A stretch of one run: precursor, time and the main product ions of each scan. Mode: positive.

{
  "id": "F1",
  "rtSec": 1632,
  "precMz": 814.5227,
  "mz": [780.5290, 781.0303, 781.5328, 782.0345, 782.5363],
  "intensity": [100, 86, 48, 13, 4]
}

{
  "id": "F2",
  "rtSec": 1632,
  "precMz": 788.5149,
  "mz": [788.5159, 309.2798],
  "intensity": [100, 4]
}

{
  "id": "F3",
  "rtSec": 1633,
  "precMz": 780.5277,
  "mz": [780.5282, 309.2793, 310.2827, 778.0480, 778.5536],
  "intensity": [100, 7, 2, 1, 1]
}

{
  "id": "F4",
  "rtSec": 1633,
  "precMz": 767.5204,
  "mz": [767.5213, 702.4709, 309.2786, 90.9770, 283.2642, 420.2156, 634.4094],
  "intensity": [100, 7, 4, 3, 2, 2, 2]
}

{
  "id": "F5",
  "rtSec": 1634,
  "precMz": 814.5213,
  "mz": [780.5298, 781.0310, 781.5323, 782.0312, 782.5375],
  "intensity": [100, 85, 40, 17, 4]
}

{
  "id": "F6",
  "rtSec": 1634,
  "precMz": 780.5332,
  "mz": [780.5291, 309.2796, 310.2833],
  "intensity": [100, 6, 2]
}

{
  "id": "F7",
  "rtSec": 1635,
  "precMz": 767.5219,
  "mz": [767.5204, 702.4725, 420.2170, 309.2799, 283.2638, 703.4753, 226.9506, 634.4092],
  "intensity": [100, 5, 3, 3, 3, 2, 1, 1]
}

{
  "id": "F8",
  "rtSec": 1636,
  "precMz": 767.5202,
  "mz": [767.5208, 702.4722, 309.2802, 283.2632, 703.4774],
  "intensity": [100, 5, 2, 2, 1]
}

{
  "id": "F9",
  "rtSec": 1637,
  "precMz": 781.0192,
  "mz": [781.0308, 309.2796, 310.2827, 265.9623, 304.9745],
  "intensity": [100, 3, 1, 1, 1]
}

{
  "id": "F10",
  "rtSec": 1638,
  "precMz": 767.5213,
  "mz": [767.5204, 702.4713, 283.2624, 309.2787, 226.9508, 420.2152, 703.4745, 634.4095],
  "intensity": [100, 4, 2, 2, 2, 1, 1, 1]
}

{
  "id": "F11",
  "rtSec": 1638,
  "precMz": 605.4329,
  "mz": [605.4304, 265.9627, 226.9517, 90.9769, 129.9875],
  "intensity": [100, 35, 12, 7, 5]
}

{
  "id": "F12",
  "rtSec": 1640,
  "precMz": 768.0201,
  "mz": [768.0220, 702.4729, 703.4711, 420.2143, 634.4103, 226.9522],
  "intensity": [100, 7, 3, 3, 2, 2]
}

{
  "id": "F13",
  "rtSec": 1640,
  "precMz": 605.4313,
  "mz": [605.4309, 265.9627, 226.9516, 129.9878, 90.9765, 85.9978],
  "intensity": [100, 23, 13, 10, 6, 4]
}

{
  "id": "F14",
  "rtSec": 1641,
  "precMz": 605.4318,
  "mz": [605.4315, 265.9628, 226.9523, 90.9767],
  "intensity": [100, 5, 4, 2]
}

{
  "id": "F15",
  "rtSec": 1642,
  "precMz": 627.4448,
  "mz": [627.4435, 226.9524, 90.9764, 216.9229, 218.9196, 158.9636],
  "intensity": [100, 12, 6, 3, 3, 2]
}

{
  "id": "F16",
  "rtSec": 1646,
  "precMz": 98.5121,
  "mz": [87.0039, 88.0043, 72.9369, 77.9987, 97.0098, 96.0093, 81.9373, 82.9966, 57.9347, 78.9990, 89.0019, 55.9338, 86.0058, 79.9971, 59.9303],
  "intensity": [100, 32, 31, 29, 22, 21, 17, 14, 13, 12, 8, 8, 5, 5, 4]
}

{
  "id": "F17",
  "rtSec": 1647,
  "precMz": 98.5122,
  "mz": [87.0040, 72.9369, 77.9987, 96.0095, 88.0042, 81.9374, 82.9964, 97.0097, 78.9990, 57.9346, 55.9344, 89.0018, 68.9936, 59.9302, 86.0062, 79.9966, 83.9967],
  "intensity": [100, 48, 42, 27, 21, 21, 19, 17, 12, 11, 11, 6, 5, 5, 4, 4, 4]
}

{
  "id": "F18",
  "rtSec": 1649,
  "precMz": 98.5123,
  "mz": [87.0040, 77.9986, 72.9371, 82.9965, 96.0094, 81.9373, 88.0043, 97.0097, 68.9937, 86.0062, 78.9992, 55.9344, 89.0020, 97.0003, 57.9348, 83.9965],
  "intensity": [100, 42, 32, 16, 16, 15, 14, 10, 5, 5, 4, 3, 3, 3, 3, 3]
}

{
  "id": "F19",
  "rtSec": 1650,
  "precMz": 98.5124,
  "mz": [87.0040, 77.9987, 72.9370, 82.9965, 96.0094, 81.9370, 88.0044, 97.0097, 68.9935, 78.9988, 86.0060, 97.0002, 55.9342, 90.9472, 89.0019, 77.0012],
  "intensity": [100, 42, 29, 14, 13, 13, 8, 6, 6, 4, 4, 3, 3, 3, 3, 2]
}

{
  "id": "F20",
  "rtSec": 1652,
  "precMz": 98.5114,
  "mz": [87.0039, 77.9986, 72.9369, 96.0095, 81.9374, 82.9965, 88.0042, 97.0097, 68.9931, 86.0063, 55.9344, 78.9985, 96.9999],
  "intensity": [100, 44, 28, 22, 13, 13, 10, 5, 4, 4, 4, 4, 3]
}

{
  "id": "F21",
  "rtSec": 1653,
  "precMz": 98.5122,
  "mz": [87.0042, 77.9988, 72.9371, 96.0096, 81.9374, 82.9967, 55.9342, 68.9934, 97.0091, 88.0043, 86.0064, 96.9997, 70.9415, 90.9481, 78.9986, 89.0023, 83.9969],
  "intensity": [100, 48, 38, 23, 17, 15, 10, 6, 5, 5, 4, 4, 3, 3, 3, 2, 2]
}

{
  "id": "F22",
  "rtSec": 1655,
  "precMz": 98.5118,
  "mz": [87.0041, 77.9987, 72.9371, 82.9966, 96.0095, 81.9374, 68.9936, 88.0046, 86.0060, 55.9343, 97.0095, 78.9991, 89.0019, 97.0003, 90.9472],
  "intensity": [100, 44, 27, 21, 20, 13, 7, 7, 6, 4, 4, 4, 3, 3, 2]
}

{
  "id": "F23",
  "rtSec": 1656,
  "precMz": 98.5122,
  "mz": [87.0040, 77.9986, 72.9369, 82.9965, 96.0095, 81.9372, 68.9933, 88.0043, 86.0064, 97.0099, 97.0002, 55.9344, 78.9988, 77.0008, 90.9483],
  "intensity": [100, 46, 24, 23, 17, 12, 6, 6, 5, 5, 4, 3, 3, 2, 2]
}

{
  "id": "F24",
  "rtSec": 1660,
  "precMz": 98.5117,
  "mz": [87.0040, 72.9371, 77.9987, 81.9374, 96.0096, 82.9961, 55.9341, 88.0042, 68.9935, 97.0094, 90.9480, 86.0062, 78.9986],
  "intensity": [100, 42, 41, 18, 13, 12, 9, 4, 4, 4, 3, 3, 3]
}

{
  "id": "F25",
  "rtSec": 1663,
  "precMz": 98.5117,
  "mz": [87.0040, 72.9369, 77.9987, 81.9372, 96.0092, 82.9966, 55.9341, 68.9938, 86.0062, 88.0040, 77.0009, 78.9989, 90.9478, 96.9996, 97.0102],
  "intensity": [100, 47, 40, 20, 16, 15, 8, 6, 6, 5, 4, 3, 3, 3, 3]
}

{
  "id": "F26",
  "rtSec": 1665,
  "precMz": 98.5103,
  "mz": [87.0039, 77.9987, 72.9368, 96.0094, 82.9964, 81.9373, 68.9932, 88.0048, 86.0059, 97.0093, 55.9339, 78.9986, 97.0001, 77.0013],
  "intensity": [100, 34, 29, 19, 16, 15, 7, 6, 5, 4, 4, 3, 3, 2]
}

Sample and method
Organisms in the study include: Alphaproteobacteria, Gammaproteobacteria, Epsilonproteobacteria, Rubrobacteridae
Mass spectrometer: maXis
Extract: acetone extract of biomass
Material: bacterial cells
Method: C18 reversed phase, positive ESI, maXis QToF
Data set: A metabolomics toolbox to assess and compare the metabolic potential of unexplored recalcitrant bacteria
Tags: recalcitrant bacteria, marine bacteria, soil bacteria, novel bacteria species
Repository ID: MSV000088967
